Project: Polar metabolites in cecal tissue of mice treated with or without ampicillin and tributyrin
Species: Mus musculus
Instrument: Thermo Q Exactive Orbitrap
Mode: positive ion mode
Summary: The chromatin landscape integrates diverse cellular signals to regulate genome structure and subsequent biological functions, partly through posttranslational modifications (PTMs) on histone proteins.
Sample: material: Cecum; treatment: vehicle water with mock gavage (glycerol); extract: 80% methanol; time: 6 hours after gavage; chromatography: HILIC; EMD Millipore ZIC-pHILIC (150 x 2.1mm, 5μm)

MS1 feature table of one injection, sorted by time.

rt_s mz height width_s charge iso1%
120 825.662 1.8e5 7 - -
121 277.180 2.4e5 11 - -
121 259.169 1.4e5 13 - -
121 335.258 6.4e4 22 - -
121 300.199 5.9e4 9 - -
121 696.576 6.4e5 13 - -
121 851.712 5.9e5 13 1 65
121 710.554 5.5e5 9 1 56
121 808.664 5.1e5 15 - -
121 758.221 4.8e5 11 1 72
121 684.202 4.6e5 9 - -
121 658.521 4.1e5 7 - -
121 865.691 4.1e5 11 - -
121 610.184 4.0e5 9 - -
121 793.581 4.0e5 11 - -
121 740.601 4.0e5 9 - -
121 783.652 3.5e5 13 - -
121 807.653 3.4e5 14 - -
121 841.691 3.3e5 7 - -
121 828.653 3.3e5 11 - -
121 696.502 3.2e5 7 - -
121 796.665 3.1e5 9 - -
121 754.617 2.9e5 13 - -
121 673.506 2.6e5 9 - -
121 563.503 2.5e5 11 - -
121 826.637 2.4e5 9 - -
121 702.213 2.4e5 7 - -
121 794.647 2.3e5 9 - -
121 772.518 2.1e5 11 - -
121 779.623 2.1e5 7 - -
123 429.373 3.2e5 11 1 29
123 227.128 1.8e5 14 - -
123 135.080 1.6e5 7 - -
123 311.258 1.1e5 18 - -
123 419.316 6.8e4 11 - -
123 367.336 6.6e4 9 - -
123 221.117 5.5e4 11 - -
123 680.509 7.0e5 11 1 48
123 702.567 7.0e5 11 - -
123 549.488 6.9e5 13 - -
123 869.721 6.9e5 13 1 61
123 502.410 6.9e5 9 - -
123 676.551 6.7e5 9 1 41
123 447.347 6.2e5 11 - -
123 587.467 6.0e5 11 - -
123 853.727 6.0e5 9 - -
123 694.561 6.0e5 9 - -
123 697.579 5.9e5 9 - -
123 645.545 5.7e5 9 - -
123 526.410 5.6e5 11 - -
123 647.488 5.6e5 9 - -
123 563.467 5.6e5 11 - -
123 581.242 5.5e5 9 - -
123 738.587 5.5e5 13 - -
123 627.462 5.5e5 11 - -
123 507.404 5.4e5 11 - -
123 698.521 5.3e5 9 - -
123 533.420 5.2e5 11 - -
123 614.409 5.1e5 7 - -
123 544.421 5.0e5 11 - -
123 611.468 4.8e5 9 - -
123 536.165 4.8e5 9 - -
123 597.488 4.7e5 14 - -
123 582.509 4.6e5 7 - -
123 722.592 4.6e5 9 1 55
123 764.639 4.5e5 11 - -
123 647.458 4.5e5 9 - -
123 739.591 4.5e5 7 - -
123 483.367 4.5e5 9 - -
123 538.519 4.5e5 7 - -
123 656.507 4.3e5 9 - -
123 588.393 4.0e5 9 - -
123 736.572 3.9e5 14 - -
123 659.524 3.8e5 7 - -
123 790.654 3.7e5 9 - -
123 479.373 3.7e5 11 - -
123 547.473 3.5e5 9 - -
123 690.457 3.5e5 9 - -
123 603.462 3.5e5 11 - -
123 505.389 3.3e5 9 - -
123 579.462 3.3e5 9 - -
123 583.510 3.3e5 15 - -
123 606.508 3.0e5 9 - -
123 551.504 3.0e5 7 - -
123 657.508 3.0e5 7 - -
123 588.367 3.0e5 7 - -
123 801.622 2.9e5 11 - -
123 750.623 2.9e5 7 - -
123 752.639 2.8e5 7 - -
123 495.405 2.8e5 7 - -
123 827.639 2.7e5 9 - -
123 639.502 2.7e5 7 - -
123 509.384 2.7e5 7 - -
123 855.740 2.7e5 7 - -
123 564.296 2.6e5 7 - -
123 516.426 2.6e5 7 - -
123 498.288 2.5e5 9 - -
123 549.416 2.3e5 11 - -
123 820.664 2.3e5 9 - -
123 677.533 2.3e5 9 - -
